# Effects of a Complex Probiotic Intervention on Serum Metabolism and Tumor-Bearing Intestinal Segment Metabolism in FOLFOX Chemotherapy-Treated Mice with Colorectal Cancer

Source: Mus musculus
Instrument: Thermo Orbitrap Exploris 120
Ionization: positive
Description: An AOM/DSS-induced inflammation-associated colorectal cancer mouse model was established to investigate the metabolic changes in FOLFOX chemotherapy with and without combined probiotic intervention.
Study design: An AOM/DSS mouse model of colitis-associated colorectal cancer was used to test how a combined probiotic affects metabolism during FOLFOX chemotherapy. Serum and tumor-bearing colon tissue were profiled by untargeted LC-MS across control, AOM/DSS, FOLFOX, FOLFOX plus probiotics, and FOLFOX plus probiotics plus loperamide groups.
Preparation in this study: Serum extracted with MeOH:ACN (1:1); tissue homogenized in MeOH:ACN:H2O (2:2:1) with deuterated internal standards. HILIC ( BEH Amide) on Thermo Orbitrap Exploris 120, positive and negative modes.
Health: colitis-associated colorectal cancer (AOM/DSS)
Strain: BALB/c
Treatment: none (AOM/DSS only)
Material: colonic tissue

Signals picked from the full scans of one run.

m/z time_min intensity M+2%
280.129 2.57 5.1e6 -
118.086 2.58 4.6e8 -
235.165 2.58 7.1e7 -
257.147 2.58 3.2e7 -
156.042 2.58 1.4e7 8
127.143 2.58 7.5e6 -
273.121 2.58 6.8e6 -
221.186 2.59 8.8e7 1
104.107 2.61 8.8e8 -
105.110 2.61 4.7e7 -
207.207 2.61 7.7e6 -
270.202 2.63 3.1e6 -
132.102 2.64 3.2e7 -
183.062 2.64 1.1e7 -
276.180 2.69 4.4e6 -
150.058 2.72 2.4e7 5
218.138 2.73 8.2e8 1
104.107 2.73 1.3e8 -
189.134 2.73 5.2e6 -
165.051 2.75 1.4e7 15
140.002 2.76 7.6e6 -
181.028 2.76 7.5e6 -
215.139 2.77 6.4e6 -
132.102 2.77 5.6e6 -
146.165 2.78 4.2e6 -
350.218 2.80 1.1e7 -
126.022 2.81 1.8e8 5
251.036 2.81 2.6e7 9
501.065 2.81 2.2e7 18
626.080 2.81 1.5e7 24
376.051 2.81 8.3e6 12
751.095 2.81 5.5e6 33
260.160 2.81 4.8e6 -
127.025 2.81 3.8e6 -
387.036 2.81 3.5e6 -
143.048 2.81 3.0e6 -
876.109 2.81 3.0e6 34
138.055 2.83 3.7e6 -
158.165 2.85 7.9e6 -
72.081 2.85 4.9e6 -
104.071 2.86 3.2e6 -
118.086 2.87 6.5e7 1
120.102 2.88 7.5e7 -
102.091 2.88 8.0e6 -
130.097 2.88 6.6e6 -
269.161 2.88 4.0e6 -
137.071 2.91 7.1e6 -
120.102 2.92 1.0e8 -
229.154 2.92 1.6e7 1
130.097 2.92 7.2e6 -
241.154 2.94 1.8e7 -
204.122 2.96 1.8e9 1
116.070 2.96 1.6e8 -
205.121 2.96 8.4e6 -
117.074 2.96 7.8e6 -
70.065 2.96 6.2e6 -
262.165 2.97 1.3e7 -
141.066 3.00 3.3e6 -
242.079 3.02 4.5e6 7
136.940 3.03 1.2e8 15
176.875 3.03 1.2e8 22
234.917 3.03 7.9e7 22
332.894 3.03 5.8e7 29
430.871 3.03 1.1e7 36
290.883 3.03 9.4e6 30
372.829 3.03 8.6e6 37
528.848 3.03 5.9e6 -
470.806 3.03 5.3e6 39
330.818 3.03 4.4e6 35
94.929 3.04 3.9e7 -
96.928 3.04 6.2e6 -
314.787 3.05 7.8e6 35
84.911 3.05 3.8e6 -
248.148 3.12 2.4e8 1
260.171 3.12 5.8e6 5
85.132 3.12 4.0e6 -
84.126 3.13 4.4e6 -
104.107 3.14 8.0e6 -
85.132 3.15 1.1e8 -
76.076 3.15 2.4e7 -
169.257 3.15 1.6e7 -
160.200 3.15 1.0e7 -
190.107 3.15 6.0e6 -
168.250 3.15 4.3e6 -
148.042 3.16 1.2e7 4
205.100 3.16 6.1e6 -
166.086 3.18 4.4e6 -
217.118 3.19 5.7e6 -
160.097 3.19 4.1e6 -
245.106 3.20 6.7e6 4
146.165 3.20 4.0e6 -
176.128 3.22 4.0e7 -
187.107 3.24 5.4e7 -
126.102 3.24 1.1e7 -
158.165 3.24 1.0e7 -
147.076 3.24 3.4e6 2
162.112 3.25 1.4e7 -
174.087 3.27 3.4e6 -
417.245 3.28 1.7e7 -
132.066 3.28 6.6e6 -
276.166 3.28 4.7e6 -
218.113 3.28 3.1e6 -
110.027 3.28 3.0e6 -
90.055 3.29 5.0e7 -
232.165 3.29 1.1e7 -
322.187 3.29 6.7e6 -
265.111 3.31 8.1e6 5
132.076 3.32 3.6e8 1
104.992 3.33 9.0e7 -
132.076 3.34 4.8e8 -
154.058 3.34 7.4e7 -
263.146 3.34 6.8e7 -
186.995 3.34 6.4e7 1
268.998 3.34 6.2e7 1
128.953 3.34 4.1e7 1
176.040 3.34 3.1e7 -
292.959 3.34 1.5e7 2
226.988 3.34 1.5e7 -
136.048 3.34 1.5e7 -
351.001 3.34 1.2e7 -
285.128 3.34 1.2e7 -
250.949 3.34 8.8e6 2
416.197 3.34 8.8e6 -
316.920 3.34 7.8e6 -
374.962 3.34 7.1e6 -
216.033 3.34 5.9e6 -
332.952 3.34 5.8e6 -
433.004 3.34 5.3e6 -
133.074 3.34 5.0e6 -
282.005 3.34 4.9e6 -
321.997 3.34 4.8e6 -
258.043 3.34 4.7e6 -
398.923 3.34 4.0e6 3
307.110 3.34 3.5e6 -
168.946 3.35 6.3e6 -
356.913 3.35 3.0e6 5
234.917 3.36 1.4e7 -
274.910 3.36 1.3e7 -
340.882 3.36 6.5e6 2
176.128 3.38 6.7e6 -
162.112 3.39 1.7e9 -
184.094 3.39 9.6e6 -
163.110 3.39 4.6e6 -
103.039 3.39 4.5e6 -
192.123 3.44 1.3e7 -
146.092 3.45 4.2e6 7
117.066 3.48 2.8e7 -
158.165 3.48 1.1e7 -
122.076 3.48 5.6e6 -
146.165 3.48 3.9e6 -
90.055 3.49 5.6e6 -
244.129 3.49 3.7e6 -
148.042 3.52 2.0e7 11
241.094 3.54 4.2e7 1
263.076 3.54 1.6e7 -
229.154 3.54 9.3e6 -
256.094 3.54 6.3e6 -
147.076 3.55 1.0e8 -
130.050 3.55 2.6e7 1
87.044 3.55 1.1e7 -
191.040 3.55 7.0e6 -
84.044 3.55 3.8e6 -
104.070 3.56 5.4e7 -
86.060 3.56 9.3e6 -
110.108 3.57 1.3e7 1
267.134 3.57 3.6e6 -
189.123 3.58 6.7e6 -
244.075 3.58 3.7e6 -
112.087 3.60 1.3e7 -
241.154 3.60 7.3e6 -
146.117 3.62 2.5e8 -
274.187 3.64 4.6e6 3
146.165 3.65 3.3e6 -
118.086 3.66 1.7e7 -
101.060 3.66 3.9e6 -
160.133 3.67 3.6e8 -
537.194 3.67 2.8e8 3
280.092 3.67 1.9e8 1
296.066 3.67 3.6e7 -
104.107 3.67 2.1e7 -
221.018 3.67 4.7e6 -
794.297 3.69 7.6e7 7
666.247 3.69 9.0e6 -
537.696 3.69 8.8e6 -
922.848 3.69 5.2e6 -
673.733 3.69 3.7e6 -
88.256 3.69 3.0e6 -
258.109 3.70 4.3e9 1
515.212 3.70 5.1e8 4
772.315 3.70 3.3e7 -
104.107 3.70 2.1e7 -
184.073 3.70 1.8e7 -
1051.400 3.70 9.4e6 -
125.001 3.70 6.1e6 -
810.271 3.70 4.9e6 -
654.749 3.70 4.5e6 -
483.186 3.71 3.5e7 3
501.197 3.71 3.1e7 3
553.168 3.71 2.6e7 9
284.106 3.71 1.9e7 -
